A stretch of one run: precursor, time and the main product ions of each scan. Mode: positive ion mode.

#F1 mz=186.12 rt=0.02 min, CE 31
<peaks>
77.07=7.7
95.13=8.7
104.13=10.1
110.17=20.1
120.10=13.4
123.17=12.0
139.16=6.5
143.11=14.2
151.11=8.3
157.14=6.2
167.07=33.1
168.25=23.4
169.10=60.4
170.10=100.0
</peaks>

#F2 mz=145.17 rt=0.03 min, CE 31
<peaks>
85.13=100.0
86.19=5.6
98.16=2.0
99.10=15.9
100.10=1.1
102.07=4.9
103.12=6.2
115.14=1.0
116.16=1.0
117.14=1.8
126.16=4.1
127.08=85.1
128.10=1.6
</peaks>

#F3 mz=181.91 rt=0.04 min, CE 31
<peaks>
105.13=2.6
133.12=47.6
134.12=100.0
135.13=43.2
136.19=6.5
138.20=2.1
140.24=1.9
153.09=2.8
154.17=4.2
161.13=2.1
162.06=3.3
163.30=18.5
164.03=30.8
165.08=3.4
</peaks>

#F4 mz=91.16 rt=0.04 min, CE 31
<peaks>
63.24=1.1
73.13=100.0
74.38=3.5
</peaks>

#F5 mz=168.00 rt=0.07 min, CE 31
<peaks>
105.09=9.0
107.09=16.6
109.13=8.7
121.12=30.8
122.13=16.6
123.13=16.3
124.11=5.6
125.19=15.9
126.12=5.6
139.05=32.7
140.15=19.9
149.08=57.3
150.01=100.0
151.14=46.5
</peaks>

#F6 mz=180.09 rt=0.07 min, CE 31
<peaks>
105.15=3.8
121.15=3.1
132.25=6.0
133.15=52.7
134.16=70.1
135.19=17.7
137.08=3.8
138.20=2.9
145.13=4.1
151.06=11.0
152.07=10.2
161.07=13.4
162.02=44.0
163.16=100.0
</peaks>

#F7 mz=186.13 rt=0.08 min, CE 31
<peaks>
77.14=6.8
95.02=11.0
104.09=11.9
110.11=24.3
120.11=15.3
123.22=15.0
139.17=8.8
142.97=18.6
150.95=11.7
157.05=8.2
167.05=44.8
168.23=29.0
169.10=80.7
170.00=100.0
</peaks>

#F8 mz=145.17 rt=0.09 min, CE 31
<peaks>
85.15=100.0
86.11=6.7
97.15=1.0
98.23=3.6
99.08=15.1
101.97=5.9
103.17=6.1
109.07=1.1
117.13=1.9
127.03=99.4
128.12=1.4
</peaks>

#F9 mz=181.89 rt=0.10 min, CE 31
<peaks>
105.15=1.7
123.15=1.9
133.18=47.9
134.12=100.0
135.11=43.6
136.12=4.1
140.14=1.7
149.09=2.2
153.21=2.8
154.09=3.6
162.16=3.1
163.22=15.3
163.98=30.4
165.06=3.6
</peaks>

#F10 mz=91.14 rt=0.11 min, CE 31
<peaks>
73.12=100.0
</peaks>

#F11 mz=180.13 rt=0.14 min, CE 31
<peaks>
105.18=3.0
123.12=2.7
133.09=68.7
134.14=85.2
135.13=22.1
137.13=3.1
138.17=2.4
145.05=2.6
148.02=3.6
151.05=10.0
152.08=11.9
161.21=14.5
162.09=45.0
163.15=100.0
</peaks>

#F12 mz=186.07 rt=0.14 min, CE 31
<peaks>
77.06=7.9
95.12=10.2
104.07=10.6
110.11=28.8
120.07=13.9
123.20=17.8
139.10=13.1
143.13=16.0
151.09=9.2
157.15=10.0
167.07=58.9
168.25=31.4
169.08=86.0
170.11=100.0
</peaks>

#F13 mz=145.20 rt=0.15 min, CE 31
<peaks>
85.13=100.0
86.23=6.8
98.15=2.7
99.07=15.6
102.04=5.3
103.18=6.6
109.23=1.4
115.16=1.3
117.15=1.9
118.18=1.0
126.23=4.3
127.09=90.7
128.15=1.7
</peaks>

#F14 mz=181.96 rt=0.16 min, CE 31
<peaks>
105.15=2.9
123.15=2.0
133.12=46.8
134.14=100.0
135.15=40.2
136.20=5.8
139.19=1.9
153.11=2.6
154.07=3.4
161.01=1.8
162.09=3.4
163.09=12.1
163.97=33.7
165.05=3.2
</peaks>

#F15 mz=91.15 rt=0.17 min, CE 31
<peaks>
63.01=1.0
73.17=100.0
74.07=1.8
91.20=3.1
</peaks>

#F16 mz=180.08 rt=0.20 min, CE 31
<peaks>
105.10=5.9
123.10=3.3
132.27=7.6
133.15=55.8
134.13=58.0
135.11=18.7
138.19=3.3
145.04=3.1
146.95=4.0
151.03=14.7
152.14=10.2
161.27=23.5
162.08=38.7
163.06=100.0
</peaks>

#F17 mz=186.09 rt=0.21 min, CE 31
<peaks>
77.07=5.9
95.03=9.0
104.15=9.2
110.13=27.3
120.05=12.1
123.21=14.4
139.14=12.1
142.96=18.2
151.13=10.0
157.21=8.5
167.07=48.1
168.25=28.9
169.03=68.8
169.97=100.0
</peaks>

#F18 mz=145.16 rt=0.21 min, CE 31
<peaks>
85.14=100.0
86.17=6.4
98.11=2.8
99.14=16.7
102.00=5.4
103.18=6.9
109.19=1.2
117.07=1.5
126.15=4.6
127.06=85.7
128.14=1.5
</peaks>

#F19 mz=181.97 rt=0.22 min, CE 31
<peaks>
105.15=3.3
133.17=44.4
134.18=100.0
135.14=38.6
136.21=5.9
139.16=1.8
140.08=2.7
153.01=1.8
154.14=3.5
161.04=2.5
162.02=3.8
163.22=12.4
164.01=30.2
165.14=2.8
</peaks>

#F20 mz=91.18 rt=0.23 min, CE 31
<peaks>
62.98=3.0
72.09=3.4
73.10=100.0
74.32=2.3
75.17=1.1
90.98=1.8
</peaks>

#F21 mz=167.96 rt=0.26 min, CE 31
<peaks>
105.10=6.9
107.08=11.0
108.36=4.4
121.15=29.2
122.17=13.5
123.20=16.1
125.13=11.0
126.20=5.4
135.07=6.4
139.12=24.9
140.23=23.1
149.09=53.5
149.99=100.0
151.16=40.3
</peaks>

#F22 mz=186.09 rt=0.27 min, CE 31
<peaks>
77.13=7.1
95.14=10.0
104.09=10.8
110.16=28.3
120.12=12.9
123.16=14.4
139.08=11.1
142.89=19.9
151.19=12.1
157.19=12.9
167.08=61.8
168.24=32.2
169.08=85.1
170.09=100.0
</peaks>

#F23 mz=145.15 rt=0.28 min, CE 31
<peaks>
71.07=1.1
85.13=100.0
86.11=5.5
97.32=1.0
98.25=3.0
99.11=15.7
101.97=6.2
103.22=6.7
115.13=1.3
117.07=1.7
126.16=4.5
127.07=90.2
128.11=1.5
</peaks>

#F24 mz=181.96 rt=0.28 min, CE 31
<peaks>
105.10=4.2
133.13=47.0
134.13=100.0
135.11=44.5
136.13=5.8
138.11=2.3
139.11=3.0
140.13=2.6
153.19=3.5
154.04=4.5
162.02=3.7
163.22=16.1
163.99=37.1
165.10=3.2
</peaks>

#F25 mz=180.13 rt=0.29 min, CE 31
<peaks>
119.22=2.5
132.18=4.4
133.12=54.0
134.14=66.7
135.10=18.2
138.18=2.8
139.20=2.5
145.13=3.0
146.95=2.6
150.98=10.5
152.06=11.3
161.29=19.2
162.05=32.8
163.15=100.0
</peaks>

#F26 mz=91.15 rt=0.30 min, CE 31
<peaks>
73.10=100.0
75.27=1.2
</peaks>

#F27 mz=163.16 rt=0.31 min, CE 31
<peaks>
89.19=25.9
101.18=6.5
107.07=100.0
117.08=13.7
118.02=6.8
119.07=6.2
121.19=4.4
131.96=18.9
134.00=11.6
135.05=5.6
144.30=5.4
145.13=20.8
146.07=36.4
147.12=4.6
</peaks>

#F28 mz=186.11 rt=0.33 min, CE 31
<peaks>
77.13=6.4
95.15=8.8
104.14=9.5
110.05=23.5
120.00=14.2
123.19=13.3
139.18=7.4
142.94=19.9
151.21=7.8
157.05=8.5
167.07=44.0
168.24=24.4
169.03=64.7
170.02=100.0
</peaks>

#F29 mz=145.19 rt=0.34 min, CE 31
<peaks>
85.11=100.0
86.19=6.9
97.17=1.0
98.15=2.7
99.09=17.5
100.16=1.1
102.08=5.8
103.16=6.4
109.20=1.3
117.15=2.3
118.16=1.1
127.01=95.8
128.15=1.8
</peaks>

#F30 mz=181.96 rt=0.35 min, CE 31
<peaks>
105.13=3.8
123.08=2.5
133.12=44.2
134.15=100.0
135.10=39.7
136.10=5.6
138.20=1.8
139.07=2.0
153.13=1.8
154.17=3.6
162.08=2.1
163.25=13.5
164.00=35.9
165.10=2.4
</peaks>

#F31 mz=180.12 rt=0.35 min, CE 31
<peaks>
123.20=4.0
132.11=5.1
133.16=68.0
134.12=79.4
135.10=19.0
137.16=3.5
138.17=3.8
145.11=4.8
150.27=2.9
151.03=10.5
152.15=10.1
161.01=15.1
162.00=50.3
163.04=100.0
</peaks>

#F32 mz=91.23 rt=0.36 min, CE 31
<peaks>
73.08=100.0
</peaks>

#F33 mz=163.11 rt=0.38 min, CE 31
<peaks>
89.09=28.2
101.23=4.9
107.06=100.0
117.07=12.2
118.02=5.0
119.01=7.1
121.17=4.2
132.04=16.9
134.00=10.0
135.04=5.2
144.14=5.6
145.11=21.8
145.97=26.5
147.10=4.8
</peaks>

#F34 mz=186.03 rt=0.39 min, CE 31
<peaks>
77.10=5.7
95.03=10.9
104.05=9.3
110.16=22.2
120.12=14.3
123.17=10.8
139.15=10.4
142.85=17.6
150.93=7.3
157.20=8.7
167.07=48.5
168.22=23.0
169.10=54.2
170.09=100.0
</peaks>

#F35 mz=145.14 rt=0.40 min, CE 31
<peaks>
71.15=1.0
85.15=100.0
86.13=6.7
98.15=3.1
99.09=14.6
100.14=1.4
102.04=6.5
103.17=6.8
109.07=1.1
117.16=1.2
127.01=93.1
128.09=1.4
</peaks>

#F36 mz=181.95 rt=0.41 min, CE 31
<peaks>
105.14=3.5
123.08=2.5
133.12=45.1
134.10=100.0
135.10=43.9
136.19=5.7
138.21=2.0
139.19=1.8
153.09=4.1
154.11=4.5
161.99=2.5
163.26=15.8
163.97=40.2
165.06=2.8
</peaks>

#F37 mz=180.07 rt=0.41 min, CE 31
<peaks>
105.05=5.6
123.18=3.3
132.27=6.7
133.15=63.0
134.14=71.3
135.12=20.8
137.07=3.8
145.05=3.2
147.09=4.5
151.06=14.1
152.13=13.6
161.20=21.4
162.00=50.4
163.16=100.0
</peaks>

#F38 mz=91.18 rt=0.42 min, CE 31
<peaks>
73.07=100.0
91.14=1.4
</peaks>

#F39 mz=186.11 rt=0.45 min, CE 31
<peaks>
77.07=5.9
95.11=10.0
104.15=10.8
110.14=25.5
120.11=13.0
123.17=13.5
139.18=10.3
142.94=18.7
151.20=9.6
157.05=10.2
167.05=46.7
168.32=31.9
169.12=62.6
170.09=100.0
</peaks>

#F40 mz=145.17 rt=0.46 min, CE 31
<peaks>
85.13=100.0
86.11=7.4
98.10=2.8
99.15=18.6
101.27=1.1
102.07=7.6
103.10=7.2
109.08=1.2
117.12=1.8
126.25=5.4
127.08=95.4
128.16=1.6
</peaks>

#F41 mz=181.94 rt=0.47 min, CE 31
<peaks>
105.08=2.5
123.19=2.5
133.14=48.8
134.16=100.0
135.15=43.2
136.20=5.7
138.17=2.4
140.13=2.3
153.11=3.0
154.18=2.8
161.04=2.0
163.08=13.8
163.96=45.7
165.11=3.4
</peaks>

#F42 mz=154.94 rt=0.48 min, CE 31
<peaks>
93.10=28.7
95.17=14.5
97.18=7.6
99.13=6.6
108.14=6.3
109.10=52.7
110.09=16.9
111.20=7.0
113.11=11.3
122.13=5.5
126.07=7.6
127.16=9.9
135.99=41.1
137.06=100.0
</peaks>

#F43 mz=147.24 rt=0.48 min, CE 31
<peaks>
58.18=3.4
72.16=49.3
73.20=3.2
75.16=26.3
76.18=1.6
112.17=12.4
113.17=1.6
129.14=100.0
130.17=13.4
</peaks>

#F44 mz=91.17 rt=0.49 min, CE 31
<peaks>
58.91=1.0
61.18=1.3
73.12=100.0
74.94=1.0
</peaks>

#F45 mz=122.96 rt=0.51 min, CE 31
<peaks>
57.18=12.5
67.28=11.3
78.97=58.4
80.07=4.4
81.17=100.0
92.98=1.1
95.03=37.3
96.06=5.2
100.17=1.4
103.97=2.7
104.98=5.9
113.20=7.9
114.74=1.3
123.24=5.0
</peaks>

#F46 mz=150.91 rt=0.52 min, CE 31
<peaks>
107.11=9.3
109.21=2.6
123.20=3.5
132.94=100.0
150.81=1.1
</peaks>

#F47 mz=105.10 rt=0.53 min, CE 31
<peaks>
87.13=100.0
</peaks>

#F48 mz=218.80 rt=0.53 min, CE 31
<peaks>
200.89=100.0
218.77=6.0
</peaks>

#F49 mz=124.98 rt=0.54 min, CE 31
<peaks>
79.10=3.1
80.10=3.4
81.15=5.2
82.12=3.4
84.12=4.9
85.08=13.2
96.11=6.8
97.19=13.1
98.08=5.0
101.74=4.5
106.33=2.9
107.16=3.2
115.21=100.0
116.21=2.8
</peaks>

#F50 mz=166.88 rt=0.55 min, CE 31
<peaks>
60.21=8.1
107.19=11.1
120.10=33.4
121.09=31.9
123.10=29.4
124.11=10.4
125.14=12.4
135.04=7.8
136.79=18.8
138.14=10.6
139.18=37.7
148.17=34.7
149.01=100.0
157.72=29.8
</peaks>

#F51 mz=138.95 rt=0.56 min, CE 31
<peaks>
81.20=4.7
83.14=6.6
93.07=18.8
94.40=6.7
95.22=15.6
109.06=16.2
110.21=10.4
111.07=13.8
112.02=4.2
120.38=7.5
121.02=100.0
122.18=7.0
126.94=4.0
129.68=15.8
</peaks>

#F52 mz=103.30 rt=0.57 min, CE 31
<peaks>
85.02=14.1
86.10=100.0
</peaks>

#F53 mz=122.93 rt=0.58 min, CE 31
<peaks>
57.13=24.6
67.14=23.3
79.04=42.9
81.18=92.2
94.58=23.5
95.22=88.4
96.05=7.1
99.92=25.8
104.21=16.9
104.95=10.9
107.13=19.2
114.96=5.5
117.11=11.0
123.03=100.0
</peaks>

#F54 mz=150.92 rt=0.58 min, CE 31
<peaks>
93.22=5.8
104.12=1.8
105.10=2.0
107.17=65.6
108.13=2.1
109.13=20.7
122.09=5.7
123.10=29.9
124.17=3.5
127.04=6.3
131.37=3.3
132.26=22.9
133.02=100.0
134.16=5.6
</peaks>

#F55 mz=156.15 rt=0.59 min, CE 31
<peaks>
95.20=2.9
110.11=100.0
111.12=2.6
</peaks>

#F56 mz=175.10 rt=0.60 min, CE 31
<peaks>
60.10=47.1
70.17=5.5
72.17=2.4
112.15=4.8
114.14=4.7
115.26=3.0
116.10=49.3
130.10=40.9
140.19=2.9
157.12=81.3
158.13=100.0
159.14=1.8
</peaks>

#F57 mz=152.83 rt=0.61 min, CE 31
<peaks>
78.96=14.8
85.07=26.8
96.96=18.3
105.25=14.9
107.22=19.3
108.28=100.0
109.97=17.1
111.28=23.5
121.02=33.3
124.40=14.8
125.13=98.5
134.14=41.5
134.94=25.9
135.80=50.1
</peaks>

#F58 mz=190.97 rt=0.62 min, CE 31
<peaks>
123.03=100.0
</peaks>

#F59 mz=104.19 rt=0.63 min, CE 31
<peaks>
58.28=3.4
60.12=100.0
61.35=1.3
104.20=36.6
</peaks>

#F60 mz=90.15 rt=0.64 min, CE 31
<peaks>
61.32=1.2
62.06=3.5
72.04=100.0
</peaks>

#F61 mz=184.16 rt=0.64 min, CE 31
<peaks>
60.17=12.9
71.17=2.2
86.15=100.0
87.14=5.4
104.29=1.3
125.11=27.8
166.13=3.4
</peaks>

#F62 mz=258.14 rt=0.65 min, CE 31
<peaks>
104.15=100.0
</peaks>

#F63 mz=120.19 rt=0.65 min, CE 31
<peaks>
74.11=93.8
75.09=1.2
102.09=100.0
103.16=1.8
</peaks>

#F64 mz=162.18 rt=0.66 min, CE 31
<peaks>
60.13=85.0
61.15=4.0
85.12=7.2
102.14=26.7
103.06=100.0
104.15=3.6
</peaks>

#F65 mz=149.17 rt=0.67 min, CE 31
<peaks>
84.18=1.2
102.11=20.1
103.12=1.9
130.05=100.0
131.06=12.6
</peaks>

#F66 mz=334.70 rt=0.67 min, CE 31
<peaks>
99.14=8.0
145.10=2.0
148.09=6.3
155.17=2.4
162.92=6.4
170.13=1.8
172.10=4.4
173.10=17.8
242.97=5.9
261.12=100.0
280.02=3.4
297.95=4.3
316.02=2.0
317.16=3.3
</peaks>

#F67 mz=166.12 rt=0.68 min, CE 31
<peaks>
56.18=6.1
74.10=33.3
75.09=100.0
100.16=1.1
102.08=4.2
119.98=2.8
131.03=6.5
147.98=6.5
149.03=68.4
</peaks>

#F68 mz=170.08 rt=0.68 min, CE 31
<peaks>
56.12=6.1
72.13=8.3
74.09=36.0
75.15=1.5
78.07=100.0
79.10=4.1
102.14=3.4
123.11=2.6
134.10=5.8
141.15=1.2
151.02=8.3
152.08=78.9
153.04=5.4
</peaks>

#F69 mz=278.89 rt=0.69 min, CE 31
<peaks>
145.16=1.1
149.14=1.5
204.98=2.7
225.07=1.2
243.13=4.2
260.93=100.0
</peaks>

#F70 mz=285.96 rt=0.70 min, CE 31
<peaks>
267.98=100.0
</peaks>

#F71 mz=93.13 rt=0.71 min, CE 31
<peaks>
57.09=7.0
75.17=100.0
</peaks>

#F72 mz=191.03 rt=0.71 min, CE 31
<peaks>
57.18=3.0
75.10=7.1
93.12=100.0
98.99=11.3
</peaks>

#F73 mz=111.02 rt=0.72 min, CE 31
<peaks>
56.34=5.4
65.12=5.9
67.41=16.9
68.17=16.0
69.23=100.0
81.26=10.3
82.50=20.0
83.16=89.8
92.53=9.6
93.23=49.6
94.17=4.3
95.23=3.9
103.08=19.2
111.17=14.1
</peaks>

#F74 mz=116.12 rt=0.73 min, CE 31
<peaks>
70.09=100.0
116.16=1.1
</peaks>

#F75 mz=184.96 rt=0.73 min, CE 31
<peaks>
57.16=2.0
75.07=4.6
86.12=4.8
93.05=100.0
110.16=2.4
125.10=1.0
139.17=1.9
156.12=1.2
167.05=3.5
</peaks>

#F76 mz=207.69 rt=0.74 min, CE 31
<peaks>
88.16=100.0
109.10=59.9
133.09=28.3
134.19=11.9
136.28=13.5
151.10=12.8
161.38=24.7
162.24=57.7
164.17=32.8
179.01=24.4
180.17=19.9
189.06=82.0
190.09=72.1
198.15=14.4
</peaks>

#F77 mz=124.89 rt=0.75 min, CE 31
<peaks>
68.13=8.8
69.05=14.6
79.07=4.8
81.28=35.5
82.11=36.2
83.16=18.8
94.25=4.0
95.16=7.8
96.18=46.3
97.04=100.0
97.97=4.2
106.07=14.8
107.16=71.2
108.06=30.1
</peaks>

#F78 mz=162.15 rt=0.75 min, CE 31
<peaks>
116.10=19.1
144.08=100.0
145.16=2.3
</peaks>

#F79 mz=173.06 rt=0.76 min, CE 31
<peaks>
75.17=1.4
99.13=100.0
154.97=2.4
</peaks>

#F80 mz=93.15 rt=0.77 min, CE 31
<peaks>
57.14=6.9
75.22=100.0
</peaks>

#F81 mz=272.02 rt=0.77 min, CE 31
<peaks>
93.15=6.8
118.25=1.3
254.50=17.2
255.10=100.0
</peaks>

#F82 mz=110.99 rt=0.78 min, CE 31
<peaks>
55.17=15.5
57.07=5.3
67.24=14.3
68.18=25.4
69.18=76.9
81.20=3.7
82.27=20.7
83.11=97.3
91.19=7.7
92.13=7.1
93.16=100.0
95.29=2.7
101.24=23.0
111.11=17.8
</peaks>

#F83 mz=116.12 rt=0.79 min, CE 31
<peaks>
70.08=100.0
71.16=1.1
116.16=1.1
</peaks>

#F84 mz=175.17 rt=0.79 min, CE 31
<peaks>
70.19=3.6
112.05=100.0
113.07=1.7
115.21=2.8
116.11=2.0
129.02=79.2
130.13=2.5
139.29=1.9
140.02=1.1
157.08=25.4
158.07=2.8
</peaks>

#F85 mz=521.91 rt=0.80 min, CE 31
<peaks>
162.98=1.4
288.92=2.2
324.33=6.4
325.02=67.1
342.60=10.7
485.85=19.3
486.76=100.0
504.58=14.1
</peaks>

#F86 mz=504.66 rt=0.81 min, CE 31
<peaks>
267.28=11.1
271.18=9.5
324.60=22.9
325.21=49.6
367.25=11.2
405.99=100.0
407.18=42.9
411.93=46.6
428.85=19.1
441.45=26.2
444.16=12.0
469.21=18.9
486.39=41.7
487.33=21.5
</peaks>

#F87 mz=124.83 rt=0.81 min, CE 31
<peaks>
57.20=6.3
68.12=23.5
69.16=30.3
69.96=5.2
79.16=7.2
80.34=5.1
81.11=40.1
82.12=23.8
83.14=12.4
96.20=23.3
97.14=100.0
106.18=40.3
107.06=95.0
125.11=16.3
</peaks>

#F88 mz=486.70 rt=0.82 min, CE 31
<peaks>
163.04=29.6
223.15=11.6
239.06=22.6
276.94=17.1
298.14=16.6
323.98=26.1
324.93=100.0
342.58=13.0
388.02=22.7
389.04=11.6
428.14=20.3
451.17=18.8
468.13=21.6
469.17=46.3
</peaks>

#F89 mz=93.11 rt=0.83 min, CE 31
<peaks>
57.14=7.5
75.18=100.0
</peaks>

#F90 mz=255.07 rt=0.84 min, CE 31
<peaks>
123.19=100.0
</peaks>

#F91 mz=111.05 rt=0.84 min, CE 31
<peaks>
54.00=1.9
55.21=6.2
65.19=2.5
67.09=20.0
68.15=10.3
69.20=32.1
80.22=3.4
81.17=3.8
82.24=10.6
83.16=100.0
93.15=53.1
95.06=4.8
103.05=2.7
111.06=4.9
</peaks>

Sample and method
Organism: Rattus norvegicus
Mass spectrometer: Thermo Q Exactive Orbitrap
Method: positive mode, reversed phase C18-PFP
Material: brain tissue
Sample: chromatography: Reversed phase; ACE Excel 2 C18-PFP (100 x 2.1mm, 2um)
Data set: Cocaine administration and withdrawal
